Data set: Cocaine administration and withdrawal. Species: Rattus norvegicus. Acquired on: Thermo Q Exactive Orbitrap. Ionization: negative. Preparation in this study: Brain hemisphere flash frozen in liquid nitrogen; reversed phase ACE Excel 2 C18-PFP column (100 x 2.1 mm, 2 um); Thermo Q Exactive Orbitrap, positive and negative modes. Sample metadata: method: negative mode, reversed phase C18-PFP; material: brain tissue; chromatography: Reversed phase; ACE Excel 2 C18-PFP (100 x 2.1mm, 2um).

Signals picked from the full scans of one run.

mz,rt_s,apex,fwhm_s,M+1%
892.8,316,1.6e4,4,-
519.4,316,1.5e4,5,-
383.7,316,1.3e4,4,-
323.3,316,1.3e4,3,-
855.5,316,1.3e4,3,-
379.4,316,1.1e4,2,-
720.5,316,1.1e4,4,-
808.2,316,8.9e3,4,-
550.4,316,8.0e3,2,-
452.3,316,6.8e3,6,-
460.5,316,6.1e3,2,-
823.1,316,5.4e3,4,-
566.1,316,5.2e3,2,-
748.6,316,5.1e3,2,-
394.8,316,3.2e4,2,-
929.8,316,2.6e4,5,60
861.0,316,2.3e4,3,-
309.1,316,1.7e4,4,-
839.3,316,1.5e4,5,-
264.4,316,1.4e4,4,-
401.2,316,1.1e4,3,-
888.4,316,9.4e3,5,-
763.1,316,7.8e3,3,-
928.7,317,1.7e4,2,-
976.5,317,1.7e4,2,-
887.0,317,1.6e4,5,-
503.3,317,1.5e4,4,-
927.8,317,1.4e4,3,-
841.3,317,1.4e4,4,-
373.1,317,1.3e4,3,-
810.4,317,7.3e3,2,-
728.4,317,7.2e3,2,-
904.5,317,2.9e4,2,-
891.4,317,2.6e4,4,-
682.5,317,2.1e4,3,-
880.2,317,2.1e4,2,-
639.1,317,1.8e4,2,52
642.7,317,1.3e4,2,-
478.4,317,1.3e4,3,-
324.5,317,1.2e4,1,-
645.3,317,1.2e4,4,-
868.1,317,1.2e4,4,-
843.3,317,1.2e4,3,-
351.3,317,1.0e4,2,-
644.1,317,9.9e3,4,-
111.1,317,9.2e3,3,-
129.0,317,8.1e3,2,-
722.8,317,7.6e3,2,-
949.2,317,6.8e3,4,-
960.2,317,6.4e3,5,-
421.3,318,3.1e4,2,43
861.7,318,2.5e4,1,-
854.5,318,2.1e4,4,-
807.2,318,1.9e4,2,-
675.5,318,1.5e4,2,-
543.4,318,1.1e4,3,-
822.2,318,1.0e4,3,-
714.6,318,8.1e3,1,-
651.0,318,6.9e3,5,-
165.0,318,6.3e3,4,-
817.7,318,5.8e3,3,-
470.2,318,2.8e4,2,-
455.1,318,2.1e4,2,-
615.2,318,1.6e4,2,-
284.3,318,1.5e4,3,-
702.6,318,1.5e4,4,-
537.5,318,1.3e4,3,-
689.8,318,1.1e4,3,-
627.2,318,1.0e4,3,-
506.2,318,8.0e3,1,-
450.5,318,2.5e4,2,-
337.2,318,1.6e4,3,-
321.3,318,1.5e4,3,-
815.3,318,1.5e4,2,-
740.4,318,1.1e4,9,-
940.5,318,1.1e4,2,-
584.2,318,1.1e4,2,-
867.6,318,9.4e3,4,-
85.0,318,8.8e3,1,-
881.6,318,8.7e3,7,-
95.0,318,8.3e3,4,-
956.8,318,7.6e3,2,-
646.8,319,2.5e4,2,-
361.1,319,2.2e4,2,-
483.2,319,2.0e4,2,-
367.2,319,1.9e4,2,-
794.3,319,1.6e4,7,-
969.1,319,1.3e4,3,-
393.5,319,1.2e4,2,-
222.3,319,8.5e3,2,-
598.7,319,6.7e3,2,-
717.5,319,3.4e4,2,-
447.5,319,2.9e4,3,-
893.3,319,2.8e4,2,-
286.2,319,2.8e4,5,-
887.4,319,2.5e4,2,-
384.9,319,2.4e4,2,-
497.6,319,2.1e4,2,-
201.2,319,1.0e4,2,-
419.5,319,7.4e3,2,-
645.7,319,3.3e4,3,-
894.8,319,1.4e4,5,-
152.1,319,1.3e4,2,-
889.4,319,1.1e4,2,-
480.3,320,3.4e4,3,-
793.3,320,3.1e4,3,-
916.3,320,1.9e4,4,-
673.6,320,1.6e4,5,-
425.3,320,1.3e4,4,-
518.7,320,3.7e4,3,-
688.5,320,3.5e4,2,-
599.2,320,3.3e4,2,57
415.1,320,2.5e4,3,-
894.3,320,2.2e4,5,-
133.0,320,9.2e3,3,-
952.6,321,2.9e4,1,-
945.3,321,2.3e4,3,-
336.8,321,2.2e4,2,-
91.0,321,2.2e4,2,-
223.4,321,1.8e4,3,-
421.7,321,1.8e4,2,-
843.2,321,2.2e4,2,-
613.4,321,2.0e4,4,-
724.6,321,1.7e4,3,-
488.9,321,1.1e4,4,-
864.6,321,1.1e4,3,-
271.3,321,2.5e4,2,-
287.1,321,1.7e4,3,-
839.0,322,3.3e4,3,-
469.3,322,2.4e4,3,-
886.9,322,2.2e4,4,-
220.2,322,2.1e4,2,-
868.5,322,1.9e4,3,-
921.3,322,1.7e4,3,-
113.1,322,1.7e4,3,-
625.0,322,1.6e4,3,-
199.2,322,1.3e4,3,-
890.2,322,3.7e4,2,-
485.4,322,3.6e4,2,-
579.8,322,3.6e4,2,-
717.7,322,3.6e4,2,-
371.2,322,3.1e4,4,-
748.9,322,3.0e4,2,-
360.3,322,2.2e4,6,-
762.5,322,2.0e4,2,-
733.1,322,2.0e4,3,-
789.6,322,2.0e4,3,-
157.2,322,1.9e4,5,-
342.3,322,1.9e4,5,-
575.5,322,1.7e4,3,-
461.4,322,1.6e4,3,-
151.1,322,1.1e4,3,-
349.5,323,3.6e4,2,-
447.4,323,3.2e4,3,-
636.5,323,3.2e4,2,-
759.9,323,3.0e4,2,-
423.2,323,2.4e4,3,-
648.9,323,2.3e4,3,-
404.4,323,2.2e4,14,-
714.5,323,2.2e4,4,-
841.2,323,2.0e4,3,-
213.2,323,1.8e4,3,-
441.2,323,1.8e4,5,-
895.9,323,1.7e4,3,-
351.5,323,1.3e4,2,-
603.5,323,1.0e4,3,-
750.1,323,2.7e4,3,-
143.2,323,1.4e4,2,-
593.3,324,2.9e4,1,-
878.7,324,2.5e4,2,-
904.5,324,1.8e4,5,-
363.4,324,1.6e4,2,-
443.4,324,1.5e4,5,-
129.0,324,1.0e4,3,-
817.6,324,2.9e4,3,-
685.0,324,2.1e4,3,-
832.3,324,1.8e4,1,-
715.5,324,7.8e3,3,-
845.3,325,3.7e4,1,-
381.3,325,3.5e4,4,-
699.3,325,3.0e4,3,-
478.4,325,2.6e4,1,-
891.8,325,2.3e4,2,-
893.2,325,1.9e4,2,-
861.4,325,1.8e4,3,-
285.4,325,3.7e4,4,-
720.7,325,1.8e4,3,-
920.4,326,2.3e4,2,-
417.4,326,2.0e4,2,-
419.3,326,1.9e4,4,-
928.0,326,1.9e4,4,-
399.2,326,1.5e4,3,-
518.5,326,1.4e4,2,-
978.1,326,2.7e4,3,-
897.0,326,2.6e4,2,-
976.9,326,2.1e4,3,-
275.2,326,1.4e4,2,-
841.1,326,3.5e4,2,-
558.1,326,2.8e4,2,-
370.9,326,2.0e4,4,-
89.1,327,3.5e4,3,-
459.5,327,2.7e4,4,-
397.1,327,1.4e4,2,-
868.4,327,2.9e4,5,-
718.6,327,2.5e4,3,-
129.0,327,1.6e4,3,-
600.5,328,3.3e4,4,-
675.4,328,3.2e4,2,-
325.4,328,2.4e4,4,-
629.2,328,2.1e4,3,-
476.5,328,3.6e4,4,-
185.0,328,3.4e4,4,-
157.1,328,3.4e4,3,-
369.6,328,3.2e4,2,-
684.8,328,2.4e4,6,-
91.0,328,2.3e4,4,-
355.4,328,3.5e4,3,-
901.0,328,3.4e4,2,-
171.1,328,3.0e4,2,-
335.2,328,1.3e4,4,-
121.0,328,1.2e4,3,-
115.0,329,3.7e4,4,-
819.4,329,3.0e4,2,54
642.4,329,2.8e4,2,-
184.2,329,2.4e4,3,-
917.0,329,1.6e4,5,-
864.7,329,1.4e4,2,-
615.0,329,2.9e4,1,-
399.2,329,2.5e4,1,-
762.1,329,2.0e4,4,-
286.4,329,1.5e4,2,-
579.5,329,1.4e4,3,-
904.4,329,1.4e4,4,-
247.3,330,3.5e4,2,-
875.7,330,3.5e4,1,-
427.0,330,3.4e4,2,-
628.6,330,2.1e4,2,-
299.3,330,2.1e4,2,-
668.4,330,2.1e4,3,-
910.9,330,2.0e4,2,-
927.3,330,1.9e4,2,-
930.2,330,1.5e4,4,-
598.8,330,1.4e4,3,-
932.2,330,1.8e4,2,-
823.5,330,1.1e4,1,-
895.8,330,9.5e3,2,-
887.1,330,3.7e4,8,-
634.8,330,2.7e4,5,-
590.4,330,1.5e4,2,-
621.0,330,1.2e4,3,-
396.0,330,1.0e4,1,-
505.4,330,9.9e3,2,-
815.9,330,8.9e3,2,-
969.9,330,7.5e3,2,-
595.5,330,7.4e3,5,-
556.6,330,6.9e3,1,-
791.5,330,6.3e3,3,-
780.9,330,6.0e3,2,-
761.5,331,2.9e4,5,-
301.3,331,2.1e4,7,-
164.1,331,9.4e3,2,-
918.4,331,7.1e3,3,-
339.4,331,2.9e4,2,-
221.2,331,2.3e4,2,-
539.9,331,2.1e4,3,-
304.3,331,1.8e4,4,-
578.0,331,1.2e4,2,-
535.8,331,1.2e4,3,-
993.1,331,1.1e4,1,-
360.4,331,9.3e3,6,-
183.2,331,8.3e3,4,-
643.7,331,7.8e3,4,-
135.1,331,6.2e3,6,-
839.9,332,3.7e4,4,-
636.1,332,2.7e4,2,-
381.4,332,2.4e4,3,-
237.3,332,1.6e4,2,-
639.0,332,1.2e4,3,-
85.0,332,1.2e4,2,-
902.6,332,1.1e4,4,-
894.0,332,9.1e3,3,-
480.5,332,8.9e3,4,-
923.9,332,8.4e3,2,-
173.1,332,7.2e3,3,-
467.6,332,6.3e3,3,-
741.4,332,5.4e3,2,-
686.1,332,2.6e4,2,-
888.4,332,1.6e4,7,-
880.2,332,1.6e4,5,74
380.6,332,1.5e4,1,-
806.7,332,1.4e4,3,-
931.1,332,1.2e4,4,-
349.4,332,1.1e4,3,-
405.4,332,1.1e4,6,-
607.6,332,1.1e4,4,-
849.3,332,9.0e3,3,39
726.7,332,8.3e3,3,-
676.6,332,7.2e3,4,-
435.4,332,7.0e3,4,-
745.3,332,6.3e3,2,-
167.0,332,5.2e3,5,-
372.3,332,3.0e4,2,29
402.3,332,2.5e4,2,-
929.3,332,1.8e4,1,-
353.3,332,1.8e4,5,-
638.4,332,1.7e4,2,-
794.3,332,1.2e4,6,-
368.4,332,1.1e4,6,-
407.3,332,8.5e3,4,-
610.7,332,8.0e3,4,-
523.6,332,7.8e3,3,-
711.5,332,7.4e3,3,-
933.2,332,6.2e3,3,-
161.1,332,5.4e3,2,-
462.4,332,5.1e3,4,-
440.5,332,5.1e3,3,-
382.1,333,2.8e4,3,-
325.3,333,2.1e4,6,-
383.4,333,1.7e4,4,-
882.0,333,1.7e4,7,-
354.7,333,1.2e4,4,-
792.8,333,1.1e4,4,-
389.3,333,1.1e4,8,-
555.4,333,9.4e3,4,-
674.7,333,7.6e3,6,-
865.1,333,6.0e3,5,-
340.8,333,5.4e3,4,-
651.5,333,3.2e4,2,37
860.9,333,2.9e4,6,51
955.9,333,2.1e4,4,-
655.7,333,2.1e4,4,-
615.8,333,1.5e4,2,-
599.3,333,1.1e4,2,-
700.5,333,9.9e3,6,-
464.4,333,9.1e3,1,-
896.1,333,7.8e3,3,-
738.4,333,5.7e3,4,-
655.4,334,2.4e4,10,-
830.2,334,1.8e4,4,-
724.5,334,1.1e4,7,-
366.4,334,1.0e4,4,-
889.9,334,2.3e4,2,-
199.2,334,1.4e4,5,-
93.0,334,1.2e4,5,-
438.4,334,1.1e4,1,-
821.7,334,7.4e3,3,-
482.6,334,7.2e3,4,-
613.4,334,3.3e4,2,-
699.5,334,2.6e4,8,-
428.5,334,2.4e4,2,-
816.3,334,2.2e4,2,-
396.6,334,2.1e4,3,-
671.4,334,1.5e4,6,-
950.7,334,1.4e4,5,-
433.3,334,1.3e4,2,-
628.1,334,1.3e4,3,-
622.5,334,1.2e4,2,-
740.8,334,1.1e4,2,-
579.4,334,1.1e4,2,58
406.9,334,1.0e4,3,-
611.5,334,9.9e3,2,-
590.4,334,9.4e3,3,-
605.4,334,9.3e3,3,-
714.4,334,8.5e3,3,-
936.1,335,3.2e4,3,40
959.5,335,2.9e4,3,-
664.4,335,2.6e4,2,-
932.6,335,2.5e4,3,44
721.5,335,2.4e4,3,-
722.5,335,2.1e4,2,-
659.1,335,2.0e4,4,-
906.0,335,2.0e4,3,-
912.4,335,1.8e4,3,-
733.4,335,1.8e4,1,-
909.1,335,1.7e4,1,-
143.1,335,1.5e4,7,-
449.3,335,1.4e4,2,-
250.3,335,1.4e4,6,-
157.2,335,1.3e4,2,-
543.4,335,1.3e4,2,-
916.5,335,1.2e4,5,-
371.6,335,1.1e4,5,-
470.4,335,8.6e3,2,-
197.1,335,7.5e3,6,-
189.1,335,7.3e3,3,-
694.7,335,7.1e3,3,-
788.1,335,7.0e3,3,-
947.9,335,6.6e3,2,-
667.4,335,1.9e4,3,-
878.4,335,1.7e4,2,-
474.3,335,1.4e4,4,-
335.3,335,1.1e4,2,-
138.0,335,6.3e3,4,-
992.9,335,5.7e3,3,-
362.2,335,5.4e3,3,-
354.4,336,2.3e4,4,-
227.3,336,2.2e4,4,-
834.7,336,1.9e4,4,-
911.2,336,1.8e4,4,-
663.4,336,1.7e4,4,-
